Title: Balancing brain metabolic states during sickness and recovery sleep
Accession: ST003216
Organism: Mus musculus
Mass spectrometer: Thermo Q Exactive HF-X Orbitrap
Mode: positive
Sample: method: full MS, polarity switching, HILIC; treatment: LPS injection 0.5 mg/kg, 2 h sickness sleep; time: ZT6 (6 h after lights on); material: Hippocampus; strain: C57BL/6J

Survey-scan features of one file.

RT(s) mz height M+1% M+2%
103 546.355 8.4e5 - -
103 327.201 7.6e5 - -
103 230.175 7.3e5 - -
103 506.360 4.7e5 - -
105 206.175 2.6e6 - -
105 220.110 2.6e6 - -
105 347.221 2.0e6 21 -
105 344.227 1.4e6 - -
105 122.096 1.2e6 - -
105 480.344 7.6e5 - -
105 204.123 6.7e5 - -
105 268.263 6.4e5 - -
105 153.127 6.3e5 - -
105 360.060 5.6e5 - -
106 420.259 6.2e6 21 -
106 284.304 5.9e6 - -
106 256.131 2.2e6 - -
106 272.258 7.4e5 - -
106 108.081 6.0e5 - -
106 508.339 4.4e5 - -
107 520.339 3.5e6 28 -
107 184.073 2.9e6 - -
107 300.201 1.7e6 - -
107 346.222 1.4e6 - -
107 158.118 1.2e6 - -
107 284.310 8.8e5 - -
107 482.360 7.8e5 - -
107 130.587 6.4e5 - -
107 230.140 5.5e5 - -
108 370.295 5.0e6 - -
108 494.323 4.6e6 25 31
108 239.149 2.8e6 - -
108 124.083 1.9e6 - -
108 185.128 1.9e6 - -
108 371.326 1.1e6 - -
108 510.355 1.1e6 - -
108 174.112 7.9e5 - -
108 518.321 7.9e5 - -
108 313.175 6.0e5 - -
108 155.070 3.8e5 - -
108 220.182 3.7e5 - -
109 195.123 4.3e6 - -
109 156.138 2.8e6 - -
109 343.295 2.4e6 - -
109 98.071 2.2e6 - -
109 176.038 2.2e6 - -
109 170.118 2.1e6 - -
109 166.097 2.0e6 - -
109 172.097 1.9e6 - -
109 176.128 1.5e6 - -
109 188.128 1.4e6 - -
109 116.107 1.4e6 - -
109 240.232 1.3e6 - -
109 473.264 1.2e6 - -
109 151.096 1.2e6 - -
109 160.097 1.1e6 - -
109 98.096 1.0e6 - -
109 165.113 1.0e6 - -
109 144.102 8.4e5 - -
109 227.128 6.2e5 - -
109 113.060 4.6e5 - -
109 149.117 4.3e5 - -
109 181.086 3.8e5 - -
110 101.071 1.2e6 - -
110 308.091 6.7e5 - -
110 84.044 5.1e5 - -
110 106.086 4.4e5 - -
110 99.055 3.4e5 - -
111 204.053 2.2e6 - -
111 239.106 1.3e6 - -
111 232.154 1.2e6 - -
111 182.029 9.8e5 - -
111 116.071 8.1e5 - -
112 369.351 1.2e6 - -
112 212.088 1.2e6 - -
112 212.087 7.8e5 - -
112 387.358 6.7e5 - -
112 147.080 5.4e5 - -
112 462.378 5.2e5 - -
112 222.112 4.2e5 - -
112 90.091 3.7e5 - -
112 120.065 3.5e5 - -
112 181.122 3.0e5 - -
113 210.134 4.3e6 8 -
113 176.971 3.1e6 - -
113 105.074 1.2e6 - -
113 284.332 1.1e6 - -
113 213.095 1.1e6 - -
113 129.091 7.5e5 - -
113 125.107 4.5e5 - -
113 172.110 2.7e5 - -
115 224.128 3.0e6 14 -
115 130.050 2.0e6 - -
115 122.081 1.9e6 - -
115 125.036 1.5e6 - -
115 213.093 5.7e5 - -
115 148.097 5.0e5 - -
115 244.118 4.9e5 - -
115 104.079 2.8e5 - -
116 198.953 4.7e5 - -
116 280.162 3.6e5 - -
117 86.060 1.8e6 - -
117 423.182 1.2e6 - -
117 315.158 1.0e6 - -
117 196.080 7.4e5 - -
117 445.164 3.6e5 - -
117 538.162 3.3e5 - -
118 234.077 3.6e6 7 -
118 212.090 1.2e6 - -
118 168.069 4.7e5 - -
118 446.119 2.9e5 - -
119 212.103 6.4e5 - -
119 105.033 2.8e5 - -
120 250.051 9.7e5 - -
121 284.287 1.2e6 - -
121 464.143 3.2e5 - -
121 769.556 2.8e5 - -
121 129.127 2.7e5 - -
122 212.069 8.9e5 - -
124 184.170 1.3e6 - -
124 327.008 6.1e5 - -
124 212.121 5.0e5 - -
124 397.271 4.7e5 - -
124 902.816 3.9e5 - -
124 793.556 2.8e5 - -
125 284.335 8.2e5 - -
125 123.067 4.2e5 - -
126 381.297 3.8e6 25 -
126 144.982 3.1e6 - -
126 353.266 3.9e5 - -
127 123.066 4.5e5 - -
129 123.044 7.3e5 - -
129 233.915 4.8e5 - -
131 130.966 3.0e5 - -
134 144.982 6.0e6 4 43
134 235.913 3.9e5 - -
135 251.046 3.0e5 - -
137 134.045 3.3e5 - -
144 222.052 2.3e6 - -
146 85.076 1.8e6 - -
146 126.102 5.4e5 - -
147 328.256 3.4e5 - -
148 190.050 5.4e5 - -
149 124.087 5.9e6 - -
150 572.488 3.1e5 43 -
152 123.044 8.7e5 - -
153 202.156 3.3e5 - -
155 85.076 3.6e6 - -
156 112.087 3.8e6 - -
156 104.070 3.0e6 - -
157 544.456 1.5e6 - -
157 84.081 9.4e5 - -
157 276.195 4.6e5 - -
157 191.085 4.0e5 - -
161 517.429 7.8e5 - -
162 134.071 4.0e5 - -
163 195.122 9.3e5 - -
163 123.065 5.8e5 - -
163 122.096 4.1e5 - -
164 202.174 8.5e5 - -
164 162.058 5.4e5 - -
164 545.460 4.7e5 - -
164 239.148 4.5e5 - -
164 383.315 4.1e5 - -
165 180.159 3.9e5 - -
165 385.273 3.0e5 - -
165 361.273 2.8e5 - -
166 526.292 2.9e6 32 -
166 464.313 8.6e5 - -
166 202.155 5.1e5 - -
167 198.052 4.1e6 - -
167 132.102 4.0e6 - -
167 99.055 3.6e6 - -
167 81.045 1.9e6 - -
167 502.292 1.8e6 28 -
167 480.308 1.2e6 - -
167 426.357 1.1e6 28 -
167 76.039 8.0e5 - -
167 568.339 6.9e5 - -
167 117.066 4.2e5 - -
167 339.289 3.6e5 - -
167 124.098 2.9e5 - -
167 383.217 2.9e5 - -
168 151.098 3.9e6 - -
168 166.097 2.6e6 - -
168 194.084 1.6e6 - -
168 190.109 1.4e6 - -
168 127.086 8.3e5 - -
168 94.065 6.1e5 - -
168 155.129 6.0e5 - -
168 190.097 4.0e5 - -
168 113.090 3.5e5 - -
168 256.175 3.0e5 - -
168 113.096 2.9e5 - -
170 102.091 3.7e6 - -
170 482.323 1.0e6 - -
170 647.458 3.8e5 55 -
170 438.297 3.2e5 - -
171 202.187 7.2e5 - -
171 489.397 4.2e5 - -
171 481.311 3.6e5 - -
172 313.175 7.2e5 - -
172 192.069 6.4e5 - -
172 221.170 4.1e5 - -
172 168.123 3.9e5 - -
172 545.343 3.6e5 - -
173 207.124 1.5e6 - -
173 193.133 6.5e5 - -
173 89.071 4.3e5 - -
173 306.181 3.9e5 - -
174 126.102 5.8e6 - -
174 122.071 5.7e6 8 12
174 151.098 5.2e6 - -
174 136.087 3.9e6 - -
174 111.092 3.9e6 - -
174 101.071 3.9e6 - -
174 137.082 3.4e6 - -
174 74.060 3.4e6 - -
174 165.113 3.1e6 - -
174 84.056 3.1e6 - -
174 153.113 3.0e6 - -
174 140.082 2.9e6 - -
174 113.071 2.9e6 - -
174 101.034 2.8e6 - -
174 87.092 2.8e6 - -
174 163.098 2.7e6 - -
174 149.082 2.2e6 - -
174 95.060 2.1e6 - -
174 210.079 2.0e6 - -
174 109.076 1.9e6 - -
174 73.076 1.7e6 - -
174 139.098 1.7e6 - -
174 106.086 1.6e6 - -
174 161.082 1.5e6 - -
174 125.082 1.5e6 - -
174 99.092 1.3e6 - -
174 192.124 1.2e6 - -
174 115.050 1.2e6 - -
174 85.040 1.1e6 - -
174 177.113 1.1e6 - -
174 148.087 1.1e6 - -
174 138.066 1.1e6 - -
174 175.098 1.0e6 - -
174 150.103 1.0e6 - -
174 108.055 1.0e6 - -
174 126.066 9.7e5 - -
174 152.082 9.5e5 - -
174 181.108 9.4e5 - -
174 179.093 9.2e5 - -
174 134.071 9.2e5 - -
174 188.093 9.0e5 - -
174 115.087 9.0e5 - -
174 103.086 9.0e5 - -
174 164.093 8.8e5 - -
174 114.103 8.3e5 - -
174 111.055 7.9e5 - -
174 99.079 7.9e5 - -
174 165.077 7.7e5 - -
174 230.140 7.6e5 - -
174 152.118 7.5e5 - -
174 217.119 7.4e5 - -
174 180.124 7.4e5 - -
174 179.129 7.1e5 - -
174 142.097 7.0e5 - -
174 87.055 6.9e5 - -
174 135.066 6.7e5 - -
174 140.118 6.4e5 - -
174 215.104 6.0e5 - -
174 96.056 5.9e5 - -
174 229.119 5.7e5 - -
174 169.108 5.7e5 - -
174 123.091 5.6e5 - -
174 100.050 5.1e5 - -
174 86.079 4.5e5 - -
174 142.061 4.4e5 - -
174 86.084 4.4e5 - -
174 113.107 4.1e5 - -
174 256.165 3.9e5 - -
174 129.102 3.6e5 - -
175 130.086 4.3e6 - -
175 454.292 1.9e6 - -
175 81.045 1.8e6 - -
175 400.341 1.5e6 - -
175 544.339 1.5e6 - -
175 361.044 1.4e6 - -
175 378.071 1.3e6 - -
175 167.093 1.0e6 - -
175 398.326 8.6e5 - -
175 520.339 8.2e5 - -
175 213.113 3.3e5 - -
175 185.117 2.9e5 - -
175 72.044 2.7e5 - -
176 80.049 4.2e6 - -
176 372.310 4.1e6 21 -
176 344.279 3.7e6 - -
176 148.043 2.7e6 - -
176 310.177 2.4e6 - -
176 96.044 2.4e6 - -
176 146.117 2.4e6 - -
176 176.038 2.0e6 - -
176 370.295 2.0e6 - -
176 203.018 1.9e6 - -
176 494.323 1.9e6 - -
176 229.154 1.4e6 - -
176 119.060 1.1e6 - -
176 488.141 9.6e5 - -
176 142.122 7.6e5 - -
176 310.222 7.3e5 - -
176 228.123 6.7e5 - -
176 159.065 6.4e5 - -
176 180.102 5.9e5 - -
176 104.107 5.6e5 - -
176 187.097 5.5e5 - -
176 164.082 5.4e5 - -
176 246.187 5.3e5 - -
176 108.044 4.7e5 - -
177 154.050 3.2e6 - -
177 147.076 2.8e6 - -
177 296.098 2.5e6 - -
177 219.134 2.1e6 - -
177 260.160 2.0e6 - -
177 323.170 2.0e6 - -
177 201.346 1.6e6 - -
177 188.128 1.5e6 - -
177 184.170 1.4e6 - -
177 97.040 1.3e6 - -
177 122.659 1.1e6 - -
177 204.123 9.8e5 - -
177 110.060 9.7e5 - -
177 147.065 9.7e5 - -
177 79.041 9.1e5 - -
177 262.110 9.0e5 - -
177 172.097 8.1e5 - -
177 128.071 7.5e5 - -
177 128.045 7.2e5 - -
177 320.243 6.2e5 - -
177 324.120 5.9e5 - -
177 170.092 4.7e5 - -
177 570.281 4.6e5 - -
177 238.946 4.3e5 - -
177 160.097 3.8e5 - -
177 272.150 3.0e5 - -
179 177.087 3.6e6 - -
179 127.050 3.4e6 - -
179 159.076 2.7e6 - -
179 138.034 1.8e6 - -
179 88.021 1.5e6 - -
179 472.211 1.0e6 - -
179 366.139 9.9e5 - -
179 193.108 8.0e5 - -
179 458.194 7.9e5 - -
179 245.149 7.9e5 - -
179 476.206 6.0e5 - -
179 308.090 4.7e5 - -
180 116.071 8.4e5 - -
180 264.268 4.7e5 - -
180 113.060 2.9e5 - -
181 434.195 2.1e6 18 -
181 191.048 1.6e6 - -
181 380.255 1.3e6 18 -
181 260.185 9.2e5 - -
182 132.065 1.7e6 - -
183 85.076 3.7e6 - -
183 250.093 3.2e6 9 -
183 196.118 8.3e5 - -
183 103.087 6.5e5 - -
183 90.055 5.3e5 - -
183 212.089 4.0e5 - -
183 212.120 3.5e5 - -
183 102.066 2.7e5 - -
184 122.081 1.6e6 - -
184 657.234 3.3e5 33 -
184 90.091 3.2e5 - -
184 315.158 2.9e5 - -
186 220.111 3.7e5 - -
189 171.113 3.6e6 - -
189 202.107 2.4e6 9 -
189 142.086 3.5e5 - -
189 323.181 3.4e5 - -
190 194.084 4.8e6 - -
190 240.071 5.4e5 - -
190 276.195 3.9e5 - -
190 324.091 3.3e5 - -
190 285.298 2.9e5 - -
191 242.100 8.8e5 - -
191 212.102 4.6e5 - -
191 102.055 3.3e5 - -
192 171.149 6.3e5 - -
193 168.032 7.0e5 - -
194 184.097 1.1e6 - -
194 246.114 4.2e5 - -
194 220.112 4.1e5 - -
195 126.022 6.2e5 - -
195 220.113 3.9e5 - -
195 203.102 3.3e5 - -
198 355.159 1.2e6 15 -
198 219.086 5.5e5 - -
199 337.149 1.5e6 12 -
199 246.170 1.1e6 13 -
199 423.182 5.7e5 - -
